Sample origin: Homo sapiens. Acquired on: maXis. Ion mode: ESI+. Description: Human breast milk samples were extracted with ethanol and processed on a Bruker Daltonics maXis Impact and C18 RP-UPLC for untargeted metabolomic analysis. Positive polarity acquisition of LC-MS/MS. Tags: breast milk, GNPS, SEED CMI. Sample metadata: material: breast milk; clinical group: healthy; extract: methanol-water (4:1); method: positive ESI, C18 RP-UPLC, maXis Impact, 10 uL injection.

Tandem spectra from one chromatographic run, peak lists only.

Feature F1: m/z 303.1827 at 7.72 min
short (≤ 10 %):
110.974 / 121.101 / 131.087 / 133.018 / 150.067 / 161.065 / 161.131 / 173.094 / 190.969 / 193.109 / 201.088 / 202.986 / 215.051 / 219.092 / 237.036 / 241.091 / 249.119 / 263.059 / 286.178
medium (10–40 %):
267.164 / 285.175
tall (> 40 %):
303.185

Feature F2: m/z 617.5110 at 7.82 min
short (≤ 10 %):
152.052 / 167.032 / 185.075 / 204.968 / 288.987 / 301.089 / 331.223
medium (10–40 %):
235.027 / 243.960 / 267.055 / 292.098 / 330.002 / 335.191 / 340.297 / 393.962 / 399.173 / 475.992 / 477.985 / 558.007
tall (> 40 %):
184.074 / 540.012 / 617.507

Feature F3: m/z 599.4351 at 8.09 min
short (≤ 10 %):
320.194 / 321.226 / 339.210 / 339.237
medium (10–40 %):
319.197 / 338.208 / 355.215
tall (> 40 %):
337.204

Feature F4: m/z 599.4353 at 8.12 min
short (≤ 10 %):
320.200 / 321.230 / 335.183 / 356.218
medium (10–40 %):
319.196 / 338.208 / 355.216
tall (> 40 %):
337.204

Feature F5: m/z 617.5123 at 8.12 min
short (≤ 10 %):
163.021 / 227.038 / 258.981 / 311.938 / 337.070 / 455.988 / 458.006
medium (10–40 %):
255.030 / 290.933 / 295.204 / 334.167 / 335.166 / 336.174 / 339.291 / 353.171 / 393.970 / 475.993 / 477.979 / 558.018
tall (> 40 %):
337.166 / 540.007 / 617.515

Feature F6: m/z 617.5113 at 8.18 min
short (≤ 10 %):
183.034 / 264.072 / 530.729 / 579.348
medium (10–40 %):
221.080 / 239.060 / 289.095 / 319.194 / 334.173 / 336.158 / 337.167 / 338.173 / 339.171 / 352.180 / 353.184 / 415.966 / 476.008 / 533.218 / 558.008
tall (> 40 %):
335.161 / 540.003 / 617.507

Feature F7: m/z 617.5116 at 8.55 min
short (≤ 10 %):
121.103 / 122.977 / 165.966 / 175.150 / 184.887 / 295.064 / 332.941 / 333.950 / 337.331 / 339.178 / 355.195 / 393.972 / 415.969 / 457.978 / 540.962 / 615.593
medium (10–40 %):
351.966 / 413.977 / 477.987 / 540.010 / 558.010
tall (> 40 %):
617.514

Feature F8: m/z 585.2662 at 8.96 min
short (≤ 10 %):
85.027 / 120.081 / 151.947 / 211.086 / 219.140 / 271.148 / 278.995 / 282.108 / 287.982 / 294.168 / 314.270 / 371.971 / 390.228 / 393.778 / 398.388 / 420.827 / 488.224 / 558.011 / 583.279 / 583.371
medium (10–40 %):
300.139
tall (> 40 %):
299.138

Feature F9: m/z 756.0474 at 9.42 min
short (≤ 10 %):
185.075 / 361.275 / 447.300 / 613.522
tall (> 40 %):
184.073

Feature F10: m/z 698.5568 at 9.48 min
short (≤ 10 %):
125.002 / 249.129 / 252.271 / 263.262 / 281.274 / 285.005 / 337.268 / 339.288 / 359.202 / 360.273 / 417.241 / 475.305 / 514.461 / 515.474 / 519.499 / 591.366 / 617.393 / 651.419 / 675.948
medium (10–40 %):
250.250 / 262.252
tall (> 40 %):
184.073

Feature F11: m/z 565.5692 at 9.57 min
short (≤ 10 %):
284.282 / 328.335 / 565.570
medium (10–40 %):
281.298 / 283.282 / 299.308 / 309.325 / 311.313 / 327.338
tall (> 40 %):
282.280 / 310.311

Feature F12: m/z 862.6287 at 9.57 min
short (≤ 10 %):
164.150 / 236.240 / 239.233 / 263.243 / 265.275 / 490.492 / 502.498 / 503.495 / 505.518 / 603.541 / 682.550 / 844.616 / 845.613
medium (10–40 %):
252.270 / 282.281 / 521.509
tall (> 40 %):
264.267 / 520.507

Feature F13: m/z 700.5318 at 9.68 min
short (≤ 10 %):
121.106 / 123.113 / 133.104 / 149.138 / 185.075 / 263.244 / 264.243 / 267.284 / 279.268 / 340.297 / 355.068 / 559.503 / 560.505
medium (10–40 %):
338.278 / 339.292 / 364.262
tall (> 40 %):
184.074 / 337.274

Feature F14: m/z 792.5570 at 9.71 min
short (≤ 10 %):
87.044 / 107.087 / 115.078 / 121.117 / 142.077 / 143.096 / 161.127 / 165.166 / 239.268 / 309.222 / 310.307 / 336.248 / 339.287 / 385.264 / 596.994 / 604.538 / 653.541 / 654.545
medium (10–40 %):
184.071 / 605.547
tall (> 40 %):
651.538 / 652.539

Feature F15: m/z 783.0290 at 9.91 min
short (≤ 10 %):
86.095 / 87.070 / 97.064 / 137.132 / 145.147 / 157.123 / 261.168 / 264.270 / 292.222 / 341.192 / 345.278 / 515.329 / 592.384 / 766.496 / 767.532
medium (10–40 %):
233.178 / 417.253 / 475.292 / 533.331 / 649.420 / 765.487
tall (> 40 %):
184.074

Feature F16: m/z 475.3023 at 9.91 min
short (≤ 10 %):
137.132 / 147.117 / 156.976 / 167.144 / 171.039 / 175.962 / 189.032 / 196.116 / 252.051 / 308.112 / 308.162 / 325.118 / 364.188 / 365.170 / 457.440
tall (> 40 %):
251.047 / 307.112 / 363.172

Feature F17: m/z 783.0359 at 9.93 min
short (≤ 10 %):
117.093 / 200.136 / 223.067 / 233.176 / 301.056 / 358.074 / 359.192 / 359.225 / 366.052 / 412.236 / 466.328 / 475.302 / 476.286 / 591.402 / 650.427 / 707.450 / 726.837
medium (10–40 %):
175.136 / 203.125 / 356.078 / 417.250
tall (> 40 %):
184.073

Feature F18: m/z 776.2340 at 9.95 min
short (≤ 10 %):
239.092 / 360.027 / 361.030 / 375.076 / 445.118
medium (10–40 %):
167.056 / 223.063 / 225.045 / 281.050 / 285.010 / 297.083 / 300.065 / 301.057 / 356.074 / 357.071 / 359.029 / 371.100 / 372.095 / 373.076 / 429.093
tall (> 40 %):
299.063 / 355.071

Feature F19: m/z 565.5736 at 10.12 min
short (≤ 10 %):
187.114 / 309.327 / 553.283 / 563.497
medium (10–40 %):
281.293 / 283.283 / 299.304 / 311.311 / 327.339 / 328.341
tall (> 40 %):
282.282 / 310.312

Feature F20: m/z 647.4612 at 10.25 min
short (≤ 10 %):
98.986 / 149.092 / 205.107 / 247.214 / 328.328 / 347.186 / 348.173 / 441.292 / 442.308 / 561.363 / 591.407
medium (10–40 %):
291.115
tall (> 40 %):
647.461

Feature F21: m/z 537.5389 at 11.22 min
short (≤ 10 %):
95.084 / 203.036 / 281.062 / 281.298 / 300.305 / 310.319
medium (10–40 %):
283.281 / 299.303
tall (> 40 %):
282.279

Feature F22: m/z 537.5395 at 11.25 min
medium (10–40 %):
281.298 / 283.283 / 299.305
tall (> 40 %):
282.280
